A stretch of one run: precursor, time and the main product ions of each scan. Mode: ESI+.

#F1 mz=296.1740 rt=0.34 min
140.9173 ... 1.00
170.9274 ... 0.38
139.9147 ... 0.30
214.9182 ... 0.26
169.9240 ... 0.15
84.9670 ... 0.08
169.9325 ... 0.07
84.9604 ... 0.06
213.9198 ... 0.06
158.9335 ... 0.05
213.9266 ... 0.03
157.8991 ... 0.01
208.9347 ... 0.01
239.1726 ... 0.01

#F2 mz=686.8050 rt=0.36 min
458.8570 ... 1.00
572.8349 ... 0.30
442.8789 ... 0.25
214.9193 ... 0.23
573.8351 ... 0.12
344.8840 ... 0.12
459.8579 ... 0.08
443.8711 ... 0.08
574.8387 ... 0.08
588.8171 ... 0.07
474.8414 ... 0.07
328.8987 ... 0.07
599.8427 ... 0.07
474.8246 ... 0.07

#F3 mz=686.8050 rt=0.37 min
458.8556 ... 1.00
572.8372 ... 0.38
214.9151 ... 0.25
459.8605 ... 0.19
344.8768 ... 0.18
328.8975 ... 0.13
573.8408 ... 0.13
443.8771 ... 0.09
442.8694 ... 0.09
442.8882 ... 0.09
599.8344 ... 0.08
622.8360 ... 0.06
214.9256 ... 0.06
174.8740 ... 0.05

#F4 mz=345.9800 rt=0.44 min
112.1034 ... 1.00
112.0969 ... 0.60
199.0179 ... 0.57
168.0337 ... 0.26
258.0219 ... 0.25
112.9914 ... 0.22
212.0236 ... 0.21
156.9779 ... 0.20
140.0023 ... 0.19
199.0281 ... 0.16
183.9912 ... 0.15
200.0180 ... 0.12
156.9040 ... 0.12
127.9820 ... 0.11

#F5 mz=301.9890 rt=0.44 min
112.0989 ... 1.00
199.0204 ... 0.38
140.0068 ... 0.36
97.0767 ... 0.23
212.0282 ... 0.20
112.1078 ... 0.20
82.9503 ... 0.18
199.0133 ... 0.17
99.0945 ... 0.16
156.0911 ... 0.16
171.0209 ... 0.16
186.0114 ... 0.14
125.9862 ... 0.13
171.0377 ... 0.12

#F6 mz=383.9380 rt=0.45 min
264.9920 ... 1.00
207.9884 ... 0.67
265.0009 ... 0.52
324.0050 ... 0.48
264.9786 ... 0.39
236.0264 ... 0.36
126.0546 ... 0.31
280.0189 ... 0.31
163.0775 ... 0.30
251.9926 ... 0.28
208.9577 ... 0.28
221.0018 ... 0.27
207.9995 ... 0.27
282.0058 ... 0.26

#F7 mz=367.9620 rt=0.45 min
221.0005 ... 1.00
264.9879 ... 0.50
164.9491 ... 0.15
192.9823 ... 0.13
207.9888 ... 0.12
192.9743 ... 0.12
178.9705 ... 0.10
208.0012 ... 0.10
222.0016 ... 0.10
164.9836 ... 0.10
222.9583 ... 0.09
281.1357 ... 0.08
236.9716 ... 0.07
236.0261 ... 0.07

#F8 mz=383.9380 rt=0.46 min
264.9896 ... 1.00
280.9608 ... 0.29
138.0550 ... 0.21
221.0010 ... 0.20
236.9674 ... 0.17
258.0304 ... 0.17
324.0125 ... 0.16
222.9521 ... 0.15
251.9956 ... 0.15
208.9565 ... 0.14
323.9997 ... 0.14
125.0291 ... 0.13
164.9434 ... 0.13
207.9892 ... 0.13

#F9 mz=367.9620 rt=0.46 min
220.9957 ... 1.00
264.9880 ... 0.90
278.0049 ... 0.59
181.9509 ... 0.41
207.9890 ... 0.33
221.0062 ... 0.30
192.9819 ... 0.30
241.1523 ... 0.28
152.9485 ... 0.20
222.9629 ... 0.19
334.1929 ... 0.18
222.0008 ... 0.18
192.9747 ... 0.17
164.9541 ... 0.16

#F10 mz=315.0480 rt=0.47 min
257.0745 ... 1.00
182.0444 ... 0.88
211.0601 ... 0.29
239.0651 ... 0.27
209.0743 ... 0.18
154.0099 ... 0.15
225.0753 ... 0.15
258.0788 ... 0.14
150.0574 ... 0.14
149.0509 ... 0.13
99.0934 ... 0.12
167.0693 ... 0.10
165.0881 ... 0.09
137.1070 ... 0.09

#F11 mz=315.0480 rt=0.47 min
182.0432 ... 1.00
257.0739 ... 0.79
253.0686 ... 0.29
239.0608 ... 0.26
165.0965 ... 0.23
225.0795 ... 0.19
115.1223 ... 0.19
165.0882 ... 0.18
211.0562 ... 0.16
225.0673 ... 0.14
154.0181 ... 0.14
184.0777 ... 0.11
237.0235 ... 0.10
209.0759 ... 0.10

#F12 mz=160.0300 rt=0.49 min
130.0682 ... 1.00
106.0636 ... 0.73
133.0775 ... 0.72
101.9474 ... 0.61
144.0771 ... 0.51
116.0570 ... 0.49
60.0804 ... 0.45
102.0352 ... 0.44
58.0634 ... 0.39
131.0586 ... 0.38
132.0656 ... 0.38
131.0720 ... 0.34
132.0769 ... 0.33
132.0835 ... 0.31

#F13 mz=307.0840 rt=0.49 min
132.0664 ... 1.00
146.0786 ... 0.50
86.0644 ... 0.24
129.0793 ... 0.21
86.0591 ... 0.19
100.0735 ... 0.15
114.0547 ... 0.13
110.1077 ... 0.12
114.0482 ... 0.11
210.0727 ... 0.11
70.0646 ... 0.10
206.1172 ... 0.10
102.0555 ... 0.10
272.1273 ... 0.10

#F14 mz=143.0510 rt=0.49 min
98.0968 ... 1.00
80.0513 ... 0.27
83.0618 ... 0.19
128.0532 ... 0.16
98.1036 ... 0.15
70.0674 ... 0.15
115.0600 ... 0.15
66.0374 ... 0.12
115.0872 ... 0.09
128.0762 ... 0.09
81.0485 ... 0.08
108.0827 ... 0.08
70.9750 ... 0.07
115.0527 ... 0.07

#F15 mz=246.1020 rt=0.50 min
85.0282 ... 1.00
81.0706 ... 0.68
102.0554 ... 0.45
124.0879 ... 0.32
201.0656 ... 0.27
229.0597 ... 0.22
116.1078 ... 0.22
156.0830 ... 0.22
200.1277 ... 0.22
79.0558 ... 0.19
173.0654 ... 0.17
114.0968 ... 0.16
110.0739 ... 0.14
114.0636 ... 0.14

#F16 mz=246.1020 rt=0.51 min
85.0296 ... 1.00
81.0736 ... 0.38
116.1085 ... 0.25
102.0555 ... 0.24
229.0604 ... 0.22
146.0617 ... 0.19
200.1322 ... 0.19
98.0957 ... 0.17
114.0919 ... 0.14
201.0610 ... 0.13
116.1184 ... 0.11
201.0717 ... 0.11
130.0645 ... 0.10
114.0732 ... 0.10

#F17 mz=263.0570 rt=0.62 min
130.0504 ... 1.00
102.0610 ... 0.13
102.0547 ... 0.12
131.0595 ... 0.09
73.0287 ... 0.07
86.0599 ... 0.03
56.0491 ... 0.03
246.0167 ... 0.03
136.0690 ... 0.03
128.0588 ... 0.02
100.0725 ... 0.02
203.1053 ... 0.02
148.9910 ... 0.02
109.0135 ... 0.02

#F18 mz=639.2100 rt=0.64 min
171.0777 ... 1.00
333.1283 ... 0.53
171.0709 ... 0.31
97.0313 ... 0.11
334.1323 ... 0.10
145.0538 ... 0.08
547.1295 ... 0.07
153.0634 ... 0.06
112.0619 ... 0.06
478.9357 ... 0.06
477.1806 ... 0.06
172.0784 ... 0.05
172.0857 ... 0.05
588.4887 ... 0.05

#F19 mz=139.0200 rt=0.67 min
93.0450 ... 1.00
94.0293 ... 0.50
121.0397 ... 0.37
94.0365 ... 0.14
66.0352 ... 0.09
97.0392 ... 0.06
95.0590 ... 0.05
76.0186 ... 0.02
94.0516 ... 0.02
68.0562 ... 0.02
122.0394 ... 0.02
122.0608 ... 0.02
122.0236 ... 0.02
66.0291 ... 0.01

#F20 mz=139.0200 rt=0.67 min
93.0448 ... 1.00
94.0288 ... 0.41
121.0380 ... 0.19
66.0328 ... 0.10
121.0457 ... 0.10
95.0614 ... 0.08
94.0477 ... 0.06
122.0332 ... 0.05
68.0498 ... 0.04
121.0510 ... 0.03
78.0367 ... 0.02
69.0451 ... 0.02
93.0752 ... 0.02
122.0521 ... 0.02

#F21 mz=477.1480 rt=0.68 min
171.0753 ... 1.00
153.0690 ... 0.30
319.0804 ... 0.21
127.0369 ... 0.20
111.0548 ... 0.13
345.0394 ... 0.06
164.9368 ... 0.05
169.0495 ... 0.05
333.1532 ... 0.05
181.0476 ... 0.05
294.0115 ... 0.05
253.0844 ... 0.05
316.9921 ... 0.05
306.1347 ... 0.04

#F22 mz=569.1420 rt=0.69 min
569.1474 ... 1.00
351.1483 ... 0.60
400.1936 ... 0.52
496.9805 ... 0.51
245.0509 ... 0.40
407.1173 ... 0.35
475.5194 ... 0.34
489.2130 ... 0.34
386.8508 ... 0.32
157.0990 ... 0.31
362.2720 ... 0.29
371.1408 ... 0.28
378.0017 ... 0.28

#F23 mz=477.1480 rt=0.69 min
171.0772 ... 1.00
153.0652 ... 0.23
334.1279 ... 0.17
459.1577 ... 0.13
295.0756 ... 0.12
111.0522 ... 0.11
240.0988 ... 0.11
333.1215 ... 0.11
138.0493 ... 0.10
297.1159 ... 0.10
111.0579 ... 0.10
309.0687 ... 0.09
402.2375 ... 0.09
355.0833 ... 0.09

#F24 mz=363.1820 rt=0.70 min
112.1114 ... 1.00
152.0574 ... 0.63
259.0472 ... 0.53
346.1835 ... 0.50
300.0076 ... 0.40
199.0656 ... 0.37
237.9604 ... 0.33
112.1063 ... 0.33
217.0795 ... 0.28
264.1077 ... 0.24
201.1638 ... 0.22
229.0173 ... 0.22
310.1578 ... 0.21
229.0982 ... 0.21

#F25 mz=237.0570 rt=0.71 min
123.0569 ... 1.00
165.0671 ... 0.54
195.0757 ... 0.48
133.0709 ... 0.28
93.0478 ... 0.27
134.0844 ... 0.20
190.0726 ... 0.19
195.0865 ... 0.16
121.0331 ... 0.15
175.0846 ... 0.14
93.0422 ... 0.13
124.0378 ... 0.11
122.0289 ... 0.11
134.1020 ... 0.11

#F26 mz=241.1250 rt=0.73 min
196.0991 ... 1.00
103.0546 ... 0.75
149.1122 ... 0.57
150.0789 ... 0.56
133.9919 ... 0.54
137.0177 ... 0.54
95.0627 ... 0.42
96.0445 ... 0.42
68.0522 ... 0.39
100.1127 ... 0.39
107.0537 ... 0.39
85.0415 ... 0.38
112.0530 ... 0.37
98.1007 ... 0.35

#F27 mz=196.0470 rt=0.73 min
178.0675 ... 1.00
178.0747 ... 0.33
134.0600 ... 0.17
166.0650 ... 0.13
134.0714 ... 0.11
163.0051 ... 0.09
151.0868 ... 0.08
140.0755 ... 0.07
138.0727 ... 0.06
79.0522 ... 0.05
151.0560 ... 0.05
135.0602 ... 0.05
94.0372 ... 0.05
123.0667 ... 0.05

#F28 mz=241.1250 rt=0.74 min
127.0763 ... 1.00
124.0477 ... 0.90
183.0067 ... 0.90
84.0828 ... 0.89
70.0675 ... 0.86
136.9331 ... 0.81
199.9799 ... 0.81
131.0663 ... 0.63
195.1754 ... 0.63
224.0970 ... 0.60
115.0703 ... 0.57
91.0584 ... 0.49
126.0932 ... 0.49
212.0588 ... 0.49

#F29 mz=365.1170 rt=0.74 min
152.0705 ... 1.00
189.0734 ... 0.95
192.0314 ... 0.93
319.1011 ... 0.88
203.0839 ... 0.76
146.0857 ... 0.68
235.0757 ... 0.61
232.1085 ... 0.59
349.1578 ... 0.51
150.0745 ... 0.49
171.1339 ... 0.49
183.1155 ... 0.49
189.9623 ... 0.49
208.1187 ... 0.49

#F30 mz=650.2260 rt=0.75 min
650.2349 ... 1.00
429.1556 ... 0.10
544.2178 ... 0.06
615.1779 ... 0.06
447.1565 ... 0.05
637.9227 ... 0.05
604.9683 ... 0.04

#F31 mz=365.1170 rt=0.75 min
138.0581 ... 1.00
155.0469 ... 0.78
309.1298 ... 0.75
169.0614 ... 0.69
257.1051 ... 0.58
81.0689 ... 0.54
257.0776 ... 0.52
331.1205 ... 0.48
247.0965 ... 0.43
195.0620 ... 0.40
319.9268 ... 0.40
73.0242 ... 0.38
174.0276 ... 0.38
192.0335 ... 0.37

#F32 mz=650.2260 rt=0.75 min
650.2311 ... 1.00
639.9753 ... 0.13
145.0572 ... 0.10
603.8871 ... 0.08
127.0291 ... 0.06
443.0946 ... 0.06
550.1789 ... 0.06
226.0752 ... 0.05
394.8811 ... 0.05
251.9130 ... 0.05
370.1693 ... 0.05
479.9170 ... 0.05
586.7489 ... 0.05
203.0256 ... 0.05

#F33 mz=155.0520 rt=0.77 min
109.0760 ... 1.00
81.0431 ... 0.38
81.0478 ... 0.27
110.0774 ... 0.20
120.0082 ... 0.11
69.0485 ... 0.08
82.0646 ... 0.07
80.0497 ... 0.07
120.0210 ... 0.06
110.0234 ... 0.05
138.0414 ... 0.05
81.0577 ... 0.05
77.0386 ... 0.05
80.0447 ... 0.05

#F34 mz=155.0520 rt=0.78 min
81.0457 ... 1.00
109.0751 ... 0.86
82.0546 ... 0.11
95.0614 ... 0.10
59.0692 ... 0.10
110.0835 ... 0.07
138.0246 ... 0.06
109.0422 ... 0.06
137.0735 ... 0.05
107.0584 ... 0.05
128.0168 ... 0.05
80.0617 ... 0.05
70.0622 ... 0.05
69.0484 ... 0.05

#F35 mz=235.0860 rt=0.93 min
110.0749 ... 1.00
82.0531 ... 0.20
177.0679 ... 0.11
113.0761 ... 0.10
218.0982 ... 0.10
136.0660 ... 0.09
110.0510 ... 0.09
119.0916 ... 0.09
86.0980 ... 0.08
139.0889 ... 0.07
86.0606 ... 0.07
65.0405 ... 0.07
83.0635 ... 0.07
120.0783 ... 0.07

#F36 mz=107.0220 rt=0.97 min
77.0411 ... 1.00
77.0370 ... 0.38
77.0485 ... 0.20
66.0431 ... 0.07
65.0368 ... 0.06
89.0405 ... 0.06
79.0516 ... 0.05
80.0479 ... 0.05
61.0094 ... 0.05
79.0171 ... 0.05

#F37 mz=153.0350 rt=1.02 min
111.0573 ... 1.00
111.0504 ... 0.35
94.0331 ... 0.25
108.0433 ... 0.10
112.0413 ... 0.08
108.0509 ... 0.08
83.0646 ... 0.08
136.0789 ... 0.07
112.0601 ... 0.06
91.0531 ... 0.06
82.0525 ... 0.05
124.0688 ... 0.04
112.0640 ... 0.04
80.0610 ... 0.04

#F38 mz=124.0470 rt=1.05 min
80.0491 ... 1.00
81.0586 ... 0.79
80.0545 ... 0.67
77.0401 ... 0.62
110.0469 ... 0.55
79.0555 ... 0.39
94.0651 ... 0.36
108.0492 ... 0.34
107.0513 ... 0.23
96.0619 ... 0.20
109.0465 ... 0.20
108.0422 ... 0.19
82.0668 ... 0.18
83.0334 ... 0.18

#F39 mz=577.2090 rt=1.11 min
300.1133 ... 1.00
300.1021 ... 0.37
300.1288 ... 0.23
472.9041 ... 0.10
82.0384 ... 0.08
471.8571 ... 0.07
419.9944 ... 0.07
239.0962 ... 0.05
258.0941 ... 0.05
301.0919 ... 0.05
287.0548 ... 0.05
319.9099 ... 0.05
377.1035 ... 0.05
385.0166 ... 0.05

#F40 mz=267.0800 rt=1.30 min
163.0879 ... 1.00
136.0701 ... 0.24
121.0764 ... 0.19
136.0630 ... 0.17
164.0897 ... 0.16
224.0814 ... 0.12
102.0595 ... 0.11
108.0812 ... 0.08
107.0581 ... 0.08
221.1440 ... 0.08
103.9936 ... 0.07
177.1147 ... 0.07
192.0769 ... 0.06
222.1014 ... 0.06

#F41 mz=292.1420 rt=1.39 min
100.1122 ... 1.00
147.0470 ... 0.33
216.1105 ... 0.15
83.0867 ... 0.14
119.0508 ... 0.12
101.1201 ... 0.10
189.1049 ... 0.09
201.0526 ... 0.08
136.0446 ... 0.07
246.1065 ... 0.07
67.0528 ... 0.07
182.0805 ... 0.07
204.1006 ... 0.07
160.0634 ... 0.06

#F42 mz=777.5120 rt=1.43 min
235.1931 ... 1.00
236.1980 ... 0.18
237.1918 ... 0.17
370.2748 ... 0.15
507.3538 ... 0.13
199.2132 ... 0.10
505.3607 ... 0.06
100.1119 ... 0.05
372.2713 ... 0.03
372.2862 ... 0.03
507.3797 ... 0.03
508.3688 ... 0.03
371.2719 ... 0.03
506.3793 ... 0.03

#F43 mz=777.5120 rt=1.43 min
235.1939 ... 1.00
237.1934 ... 0.23
507.3547 ... 0.14
370.2746 ... 0.13
236.1962 ... 0.10
199.2180 ... 0.08
372.2738 ... 0.08
505.3614 ... 0.06
370.2899 ... 0.04
508.3585 ... 0.03
238.1932 ... 0.03
371.2777 ... 0.02
506.3494 ... 0.02
334.3035 ... 0.02

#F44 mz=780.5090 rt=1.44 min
237.1906 ... 1.00
235.1943 ... 0.96
236.2036 ... 0.27
238.1955 ... 0.23
199.2173 ... 0.18
372.2770 ... 0.16
236.1907 ... 0.13
373.2717 ... 0.11
508.3615 ... 0.11
509.3523 ... 0.09
374.2721 ... 0.09
507.3487 ... 0.08
238.2144 ... 0.07
507.3659 ... 0.07

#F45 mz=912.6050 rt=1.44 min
507.3547 ... 1.00
505.3563 ... 0.73
506.3636 ... 0.18
370.2783 ... 0.12
235.1917 ... 0.12
508.3516 ... 0.11
508.3690 ... 0.09
235.2055 ... 0.06
509.3579 ... 0.04
237.1915 ... 0.04
372.2699 ... 0.03
236.2009 ... 0.02
199.2220 ... 0.02
323.7171 ... 0.02

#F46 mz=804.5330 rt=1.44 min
235.1952 ... 1.00
237.1928 ... 0.24
370.2832 ... 0.12
199.2171 ... 0.10
372.2751 ... 0.08
507.3464 ... 0.07
100.1139 ... 0.06
236.1964 ... 0.06
237.1791 ... 0.05
236.2068 ... 0.05
397.3013 ... 0.05
219.1258 ... 0.04
373.2826 ... 0.04
505.3561 ... 0.03

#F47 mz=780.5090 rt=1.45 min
237.1907 ... 1.00
235.1942 ... 0.96
236.1987 ... 0.25
372.2689 ... 0.19
100.1144 ... 0.14
507.3518 ... 0.12
509.3489 ... 0.11
373.2805 ... 0.11
238.1967 ... 0.09
374.2653 ... 0.09
507.3698 ... 0.09
371.2812 ... 0.08
199.2152 ... 0.08
508.3492 ... 0.07

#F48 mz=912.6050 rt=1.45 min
507.3554 ... 1.00
505.3594 ... 0.92
506.3584 ... 0.22
235.1944 ... 0.16
508.3569 ... 0.13
509.3658 ... 0.07
370.2743 ... 0.07
370.2854 ... 0.07
372.2666 ... 0.05
372.2855 ... 0.05
508.3834 ... 0.04
509.3449 ... 0.04
199.2237 ... 0.03
235.2089 ... 0.03

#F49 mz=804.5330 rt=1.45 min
235.1941 ... 1.00
237.1919 ... 0.31
370.2790 ... 0.16
372.2740 ... 0.15
236.1984 ... 0.12
507.3497 ... 0.08
199.2122 ... 0.06
371.2781 ... 0.06
505.3618 ... 0.04
235.1606 ... 0.03
507.3289 ... 0.03
505.3447 ... 0.02
336.2981 ... 0.02
399.2972 ... 0.02

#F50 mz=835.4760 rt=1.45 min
430.2306 ... 1.00
428.2440 ... 0.71
428.2256 ... 0.50
295.1517 ... 0.14
431.2314 ... 0.12
293.1622 ... 0.12
431.2507 ... 0.11
293.1461 ... 0.09
237.1957 ... 0.08
429.2572 ... 0.07
158.0731 ... 0.05
378.1217 ... 0.05
257.1808 ... 0.04
563.3085 ... 0.04

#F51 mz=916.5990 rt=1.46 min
509.3529 ... 1.00
507.3520 ... 0.76
508.3580 ... 0.56
510.3546 ... 0.28
237.1944 ... 0.19
235.1948 ... 0.14
373.2826 ... 0.14
510.3912 ... 0.11
512.3580 ... 0.11
334.3137 ... 0.10
859.1888 ... 0.07
372.2620 ... 0.07
371.2818 ... 0.07
854.9983 ... 0.07

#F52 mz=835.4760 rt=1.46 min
430.2306 ... 1.00
428.2326 ... 0.62
428.2488 ... 0.26
429.2373 ... 0.22
431.2435 ... 0.10
295.1468 ... 0.08
293.1537 ... 0.06
565.3277 ... 0.05
235.2081 ... 0.05
293.1639 ... 0.05
431.2296 ... 0.05
158.0721 ... 0.05
235.1982 ... 0.05
376.1268 ... 0.04

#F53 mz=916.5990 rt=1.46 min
509.3479 ... 1.00
507.3586 ... 0.90
510.3605 ... 0.68
509.3681 ... 0.45
506.3663 ... 0.30
237.1956 ... 0.24
237.2069 ... 0.21
508.3448 ... 0.16
235.1915 ... 0.15
508.3598 ... 0.15
372.2880 ... 0.14
511.3517 ... 0.12
320.1710 ... 0.10
370.2963 ... 0.09

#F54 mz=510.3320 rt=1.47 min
100.1126 ... 1.00
101.1154 ... 0.50
199.2193 ... 0.14
200.2190 ... 0.14
236.2057 ... 0.11
199.2105 ... 0.07
241.0427 ... 0.06
83.0837 ... 0.05
422.8818 ... 0.05
238.1917 ... 0.05
263.0295 ... 0.05
329.9217 ... 0.05
167.0798 ... 0.05
311.7795 ... 0.04

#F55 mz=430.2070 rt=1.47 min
100.1123 ... 1.00
158.0706 ... 0.60
160.0733 ... 0.52
122.0907 ... 0.40
122.0982 ... 0.34
123.1012 ... 0.31
101.1169 ... 0.28
207.9074 ... 0.07
228.0350 ... 0.07
83.0842 ... 0.07
243.1012 ... 0.07
199.9561 ... 0.06
83.0883 ... 0.06
234.9328 ... 0.05

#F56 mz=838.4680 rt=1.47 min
432.2263 ... 1.00
431.2380 ... 0.51
430.2279 ... 0.49
430.2403 ... 0.43
429.2393 ... 0.28
433.2362 ... 0.19
428.2306 ... 0.19
160.0716 ... 0.16
434.2364 ... 0.15
237.1853 ... 0.14
655.8074 ... 0.14
295.1585 ... 0.14
779.9793 ... 0.13
270.0684 ... 0.13

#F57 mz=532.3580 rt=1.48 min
100.1123 ... 1.00
100.1211 ... 0.18
199.2167 ... 0.12
101.1199 ... 0.07
235.1926 ... 0.06
259.0201 ... 0.03
356.1277 ... 0.02
227.9019 ... 0.02
235.2054 ... 0.02
251.9822 ... 0.02
496.0989 ... 0.02
326.9092 ... 0.02
83.0819 ... 0.01
200.2253 ... 0.01

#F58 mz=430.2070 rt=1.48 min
158.0742 ... 1.00
100.1141 ... 0.67
122.1005 ... 0.44
122.0914 ... 0.28
160.0710 ... 0.21
268.0386 ... 0.13
101.1208 ... 0.11
256.0731 ... 0.09
160.0634 ... 0.09
309.0195 ... 0.09
101.1141 ... 0.08
176.0099 ... 0.07
83.0856 ... 0.06
123.1006 ... 0.06

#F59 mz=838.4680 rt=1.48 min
430.2318 ... 1.00
432.2279 ... 0.59
433.2455 ... 0.45
428.2291 ... 0.36
431.2370 ... 0.36
429.2430 ... 0.28
295.1519 ... 0.26
258.1757 ... 0.24
430.2495 ... 0.22
406.0530 ... 0.17
542.1298 ... 0.16
294.1577 ... 0.12
755.0471 ... 0.12
380.1324 ... 0.11

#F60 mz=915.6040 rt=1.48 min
509.3521 ... 1.00
507.3531 ... 0.57
235.1945 ... 0.33
370.2879 ... 0.25
372.2660 ... 0.21
506.3529 ... 0.19
508.3751 ... 0.18
508.3552 ... 0.18
506.3833 ... 0.17
507.3823 ... 0.16
320.1723 ... 0.15
510.3438 ... 0.15
511.3831 ... 0.13
505.3481 ... 0.11

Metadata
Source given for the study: cover crops
Study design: Root exudates of about 19 cover crop species were profiled by untapped LC-MS/MS in data-dependent acquisition mode. Each species has about three replicates, alongside pooled QC and blank samples. The design supports comparing exudate profiles between species.
Preparation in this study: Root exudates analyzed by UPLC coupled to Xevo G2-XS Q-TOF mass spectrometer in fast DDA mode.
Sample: material: root exudate
Dataset: CoverCrop RootExudates LCMS/MS DDA
Repository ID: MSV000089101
